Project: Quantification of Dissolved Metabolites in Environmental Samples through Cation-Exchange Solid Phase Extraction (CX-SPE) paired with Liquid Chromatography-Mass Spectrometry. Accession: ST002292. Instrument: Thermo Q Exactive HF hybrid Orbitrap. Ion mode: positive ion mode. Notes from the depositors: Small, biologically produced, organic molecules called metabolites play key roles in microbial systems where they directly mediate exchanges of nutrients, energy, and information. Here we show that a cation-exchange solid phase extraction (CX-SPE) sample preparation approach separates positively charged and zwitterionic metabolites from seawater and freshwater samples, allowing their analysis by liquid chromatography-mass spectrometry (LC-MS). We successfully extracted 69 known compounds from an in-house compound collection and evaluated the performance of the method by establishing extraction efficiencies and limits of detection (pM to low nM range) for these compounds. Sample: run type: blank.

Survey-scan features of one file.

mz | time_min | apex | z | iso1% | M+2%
396.917 | 11.43 | 2.6e4 | - | - | -
139.098 | 11.43 | 2.5e4 | - | - | -
115.051 | 11.43 | 2.0e4 | - | - | -
250.178 | 11.43 | 1.8e4 | - | - | -
170.118 | 11.43 | 1.7e4 | - | - | -
93.035 | 11.43 | 1.6e4 | - | - | -
103.087 | 11.45 | 9.7e4 | - | - | -
154.098 | 11.45 | 7.0e4 | - | - | -
168.113 | 11.45 | 4.8e4 | - | - | -
117.103 | 11.45 | 4.5e4 | - | - | -
156.113 | 11.45 | 4.1e4 | - | - | -
128.119 | 11.45 | 3.6e4 | - | - | -
130.134 | 11.45 | 3.4e4 | - | - | -
99.067 | 11.45 | 3.3e4 | - | - | -
123.067 | 11.45 | 3.1e4 | - | - | -
141.102 | 11.45 | 2.8e4 | - | - | -
170.129 | 11.45 | 2.7e4 | - | - | -
184.108 | 11.45 | 2.7e4 | - | - | -
167.129 | 11.45 | 2.7e4 | - | - | -
140.057 | 11.45 | 2.6e4 | - | - | -
100.051 | 11.45 | 2.5e4 | - | - | -
182.129 | 11.45 | 2.3e4 | - | - | -
608.108 | 11.45 | 2.3e4 | - | - | -
207.124 | 11.45 | 2.1e4 | - | - | -
113.083 | 11.45 | 2.1e4 | - | - | -
193.109 | 11.45 | 2.0e4 | - | - | -
177.114 | 11.45 | 1.9e4 | - | - | -
158.093 | 11.45 | 1.9e4 | - | - | -
175.098 | 11.45 | 1.9e4 | - | - | -
197.140 | 11.45 | 1.9e4 | - | - | -
515.988 | 11.45 | 1.8e4 | - | - | -
422.185 | 11.45 | 1.7e4 | - | - | -
68.050 | 11.45 | 1.6e4 | - | - | -
102.075 | 11.45 | 1.6e4 | - | - | -
400.888 | 11.46 | 6.3e4 | - | - | -
474.997 | 11.46 | 5.2e4 | - | - | -
245.079 | 11.46 | 5.1e4 | - | - | -
169.109 | 11.46 | 4.4e4 | - | - | -
144.113 | 11.46 | 3.4e4 | - | - | -
338.870 | 11.46 | 2.4e4 | - | - | -
